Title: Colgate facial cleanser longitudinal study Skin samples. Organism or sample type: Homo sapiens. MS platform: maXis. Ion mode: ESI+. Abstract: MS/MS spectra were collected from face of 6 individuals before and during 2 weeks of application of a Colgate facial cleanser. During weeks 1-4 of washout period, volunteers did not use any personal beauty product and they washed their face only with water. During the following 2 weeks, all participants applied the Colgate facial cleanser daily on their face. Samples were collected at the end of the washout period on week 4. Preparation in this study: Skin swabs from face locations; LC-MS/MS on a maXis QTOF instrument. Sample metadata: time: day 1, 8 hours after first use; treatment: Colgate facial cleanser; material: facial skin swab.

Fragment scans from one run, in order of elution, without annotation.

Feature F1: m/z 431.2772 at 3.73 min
30-100% at m/z 97.0666 107.0841 130.0528 135.0867 154.1215 160.1150 165.0867 174.1106 175.0803 178.0889 183.0669 223.1421 234.0900 246.1129 249.0737 249.1478 252.1512 255.0709 268.0966 296.1612 334.1782 340.2225 343.1263 368.2383 369.1208 396.2313 411.2385 429.1960.

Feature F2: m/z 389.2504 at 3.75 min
30-100% at m/z 167.0682 181.0391 181.1215 183.0957 188.1068 189.0486 193.1010 194.1537 246.1369 253.0769 259.1538 279.0927 291.1822 296.2388 307.0928 318.1206 325.2383 327.1815 331.1466 333.1577 335.2499 336.2680 337.1477 341.1272 353.2610 382.0546 387.1804 387.2172.

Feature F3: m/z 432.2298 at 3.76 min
30-100% at m/z 105.0703 137.0542 147.1207 153.1002 156.0760 160.9995 173.1244 178.1019 183.1216 189.0521 190.1186 210.0891 243.1096 249.0804 253.1526 255.1336 273.1355 275.2073 287.1471 305.1587 339.2278 365.2262 368.2234 396.2805 401.1609 413.2285 417.1594 430.2086.

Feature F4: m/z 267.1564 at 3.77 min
30-100% at m/z 267.1546.
5-30% at m/z 99.0417 101.0565 121.1027 139.1130 153.0888 161.1315 171.1052 179.1405 180.1031 183.1031 189.1348 191.1088 197.1095 221.1069 233.1684 237.0427 249.1421 251.1678.
0-5% at m/z 249.2538.

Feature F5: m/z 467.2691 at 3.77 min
30-100% at m/z 465.2608 467.2624.
5-30% at m/z 93.0720 123.0462 131.0763 139.0538 139.1122 153.1019 165.0827 182.0781 187.0762 205.0784 208.0964 209.1413 215.1112 225.0631 242.1429 267.1212 271.1359 276.1377 317.1648 333.2039 391.2221 409.2118 447.2530 449.2429 451.2163 465.2034.

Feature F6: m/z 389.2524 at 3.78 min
30-100% at m/z 389.2495.
5-30% at m/z 95.0477 121.1039 149.0204 165.0927 173.1299 179.0621 183.1067 185.0758 199.1180 206.1344 207.0583 209.0725 217.0888 228.1897 235.1993 246.0810 251.1288 258.1156 263.0836 274.0469 274.2069 351.2161 352.2339 353.1824 354.2561 355.2536 387.1544.

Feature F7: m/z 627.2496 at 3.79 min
30-100% at m/z 209.0805.
5-30% at m/z 106.0441 149.0687 167.0703 177.0570 181.0501 181.0846 191.0677 192.0735 195.0695 210.0845 235.1005 253.1048 263.0970 267.1020 357.1499 417.1640 625.3043.
0-5% at m/z 165.0559 175.1089 178.1073 193.1254 211.0769 219.1020 223.0894 307.1058 351.0815 418.1594.

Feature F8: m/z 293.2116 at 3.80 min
30-100% at m/z 99.0471 107.0786 111.0879 113.1014 137.0990 139.0363 149.0947 159.0863 160.0271 161.1028 165.1003 165.1207 173.0047 173.0909 181.1091 183.1174 189.1217 193.1598 203.1461 207.1498 212.1761 215.0655 257.1989 259.1699 275.1335 276.1893 291.1224 291.1515.

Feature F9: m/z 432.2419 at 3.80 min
30-100% at m/z 115.0457 123.0797 125.1060 161.0967 163.1114 165.0843 167.0727 167.1108 185.0865 189.1193 192.0730 193.1204 201.0159 209.0867 209.1135 210.1523 235.1264 236.1504 239.0783 240.1016 254.0918 257.1597 277.0792 304.1229 304.1455 305.1070 319.0984 399.1766.

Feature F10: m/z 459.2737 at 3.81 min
30-100% at m/z 416.2591 416.2877.
5-30% at m/z 89.0590 93.0691 108.0867 109.0982 131.0896 137.0916 141.0928 154.1194 189.1567 212.1369 223.1322 227.1329 228.1504 245.1297 245.1514 246.1352 265.1429 271.1194 271.1774 333.1923 381.2512 399.2430 417.2693 425.3224 441.2602 457.2440.

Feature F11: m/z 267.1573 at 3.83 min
30-100% at m/z 95.0880 97.0682 121.1015 127.0840 128.1041 134.0741 150.1040 152.0768 159.1249 162.1007 163.1147 168.1033 171.1118 172.1365 189.0990 193.1079 221.1557 225.1219 227.2060 232.1445 235.1366 244.9125 248.2017 249.1611 249.1910 250.1516 251.1757.
5-30% at m/z 171.1380.

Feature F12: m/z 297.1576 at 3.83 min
30-100% at m/z 279.1450 297.1533.
5-30% at m/z 99.0792 108.0865 126.0636 149.0713 149.1467 155.1003 173.0733 173.1318 177.1386 200.0813 203.0592 210.1009 210.1319 222.1686 225.0951 235.1965 237.0938 237.2150 238.0952 242.2077 244.1500 250.1144 251.1203 257.2466 261.1347 295.1968.

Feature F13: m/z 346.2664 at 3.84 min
30-100% at m/z 211.1749 311.2383.
5-30% at m/z 95.0416 109.0632 155.1202 159.1304 169.1526 179.1021 184.0817 189.0712 193.1600 201.0439 227.0549 235.2242 236.1645 252.1879 257.2103 275.2080 284.0997 293.2072 307.2032 312.2123 312.2553 326.2007 327.1984 329.2400 344.2463 346.2711.

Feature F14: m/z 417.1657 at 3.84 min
30-100% at m/z 95.0525 123.0523 163.0799 167.0740 181.0602 191.0797 192.0760 267.1202 383.2229.
5-30% at m/z 111.0822 139.0651 167.1148 171.1062 172.0639 207.1094 217.0896 227.1551 229.1162 233.0988 252.0894 261.1303 264.1137 267.0762 297.1375 365.2686 381.2578 399.1643 415.2408.

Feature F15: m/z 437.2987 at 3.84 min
30-100% at m/z 435.2415 435.2762.
5-30% at m/z 107.0898 133.0938 136.1098 165.0729 165.1096 175.0955 176.0660 178.0983 182.0817 191.0686 195.0714 203.0794 233.0936 233.1466 235.1334 236.1204 255.1341 267.1584 276.2248 294.0824 318.1444 329.1244 392.2720 417.2735 418.2046 419.2831.

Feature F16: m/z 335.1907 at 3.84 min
30-100% at m/z 93.0629 99.0390 101.0754 125.1144 131.0811 167.1010 168.0921 169.1248 173.0403 176.0701 181.0588 181.0773 182.0837 193.1470 209.1329 221.0553 241.1576 272.1606 287.1445 288.1061 299.1817 301.2067 311.1582 316.1696 317.2133 319.1661 319.2010 333.1935.

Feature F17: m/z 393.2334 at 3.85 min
30-100% at m/z 121.0415 129.0443 148.0469 152.1086 161.1158 163.0809 167.0729 167.1230 188.0730 189.1278 191.1449 193.0706 193.1421 197.0712 223.1324 227.1774 241.1412 249.1566 265.1410 285.2450 290.1139 335.1747 337.1893 373.2798 375.2021 375.2656 391.1899 391.2282.

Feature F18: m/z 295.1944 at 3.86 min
30-100% at m/z 99.0880 125.0507 127.1212 133.0967 137.0923 161.1182 166.1253 170.1415 181.1365 182.0838 184.0981 187.0674 191.1252 193.1755 194.1644 205.1396 207.1646 209.1204 211.0586 211.0954 212.1805 219.1428 235.1184 259.2236 262.1989 267.1470 268.0794 276.1561.

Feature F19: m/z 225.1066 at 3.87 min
30-100% at m/z 105.0683 109.0968 111.0570 164.1154 165.0648 167.0406 183.0921 207.1214 215.0996 220.9937 223.0815.

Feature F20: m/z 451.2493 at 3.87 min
30-100% at m/z 225.1341 251.1511 251.1669 393.2325 431.2193 432.2463 433.2540 449.2465.
5-30% at m/z 123.0297 124.0462 165.0903 167.0980 193.1075 201.0922 223.1474 228.1564 250.1537 264.1118 292.2219 315.1059 316.1604 325.1428 325.1960 361.1359 393.1996 405.1802 433.2255 433.3043.

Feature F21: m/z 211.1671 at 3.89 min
30-100% at m/z 133.1034 135.1138 175.1432 193.1519 211.1667.
5-30% at m/z 95.0833 97.0616 99.0434 101.0555 107.0844 109.0709 115.0764 119.0814 134.8858 141.0790 147.1154 149.0657 150.0582 153.1258 155.0980 165.0675 175.1039 176.1544 178.0603 193.0676 194.1516.
0-5% at m/z 165.1037.

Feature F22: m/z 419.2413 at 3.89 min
30-100% at m/z 125.0985 227.1274 383.2135 417.2284 419.2439.
5-30% at m/z 119.0816 145.0509 151.1127 167.0714 181.0503 183.0973 187.1080 191.0710 203.0675 209.0805 220.0746 225.0966 271.0678 287.0648 288.1866 293.0740 313.1684 319.2068 325.0821 330.0756 355.2617 367.2082 417.1343.

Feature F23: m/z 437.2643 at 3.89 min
30-100% at m/z 435.2527 437.2700.
5-30% at m/z 163.0591 164.0229 197.1257 209.0765 217.1323 229.1317 233.0181 233.0769 277.1320 377.2096 418.2133 419.2735 435.2150.
0-5% at m/z 97.0615 144.1005 151.0662 175.9709 177.1053 183.0738 205.1160 207.0566 209.1116 276.0812 363.1452 378.1779 420.2594.

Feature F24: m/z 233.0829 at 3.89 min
30-100% at m/z 138.0878 191.0854 205.0815 214.0609.

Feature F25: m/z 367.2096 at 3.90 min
30-100% at m/z 365.1281 365.1929.
5-30% at m/z 83.0826 107.0856 110.0635 139.0706 139.1104 157.0796 182.0799 197.1203 211.1232 217.1496 235.0886 249.1153 259.0320 275.1969 285.1248 291.1157 291.1828 294.2147 297.1992 306.1714 309.1727 327.2432 332.2224 349.1925 349.2358 365.2291.

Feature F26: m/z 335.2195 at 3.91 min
30-100% at m/z 335.2150.
5-30% at m/z 107.0843 137.0613 141.0894 167.0770 175.1095 185.0899 187.1122 190.0922 207.1037 234.9803 251.1719 253.1852 265.1577 277.1774 283.0956 299.1625 317.1717 317.2164 328.1352 333.1176 333.2037.
0-5% at m/z 199.1359 202.1328 252.1627 293.1067 301.2128 333.1555.

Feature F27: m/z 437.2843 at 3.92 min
30-100% at m/z 437.2869.
5-30% at m/z 133.1018 145.0658 151.0740 225.1082 251.1593 259.1689 279.1566 377.2306 419.2790 421.2438 435.2727.
0-5% at m/z 127.0723 164.0743 177.0442 177.0957 194.1171 217.1450 238.1141 301.1381 323.0850 377.2042 378.2430 397.2519 417.2129 417.2442 419.1942 420.2893.

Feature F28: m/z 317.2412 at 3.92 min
30-100% at m/z 150.0596 157.1032 198.1843 200.0683 203.0684 237.1382 271.1698 317.2377.
5-30% at m/z 106.0371 137.1296 143.1042 149.0620 179.0356 193.1535 199.1839 241.2003 249.1163 257.2283 281.1773 284.0982 287.1053 293.1035 297.2789 299.2911 301.1674 315.0833.

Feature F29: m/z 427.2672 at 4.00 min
30-100% at m/z 427.2658.
5-30% at m/z 97.0635 105.0339 108.0878 109.0630 111.0807 123.0467 125.0623 125.0919 131.0842 143.1051 147.0842 167.0663 172.1288 175.1220 189.0872 192.1125 202.1656 221.0801 253.1049 307.0728 325.1299 332.2235 375.2545 383.2149 391.2672 409.2059 425.2464.

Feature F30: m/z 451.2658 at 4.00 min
30-100% at m/z 451.2661.
5-30% at m/z 109.0605 125.0581 169.1161 245.1376 273.1641 277.1305 290.1458 293.1676 335.1776 349.1872 373.1989 377.1954 393.2220 431.2529 449.2514.
0-5% at m/z 109.0964 193.0455 197.1300 217.1443 223.1284 249.1489 289.1550 291.1626 327.1772 390.1937 433.2478 449.2011.
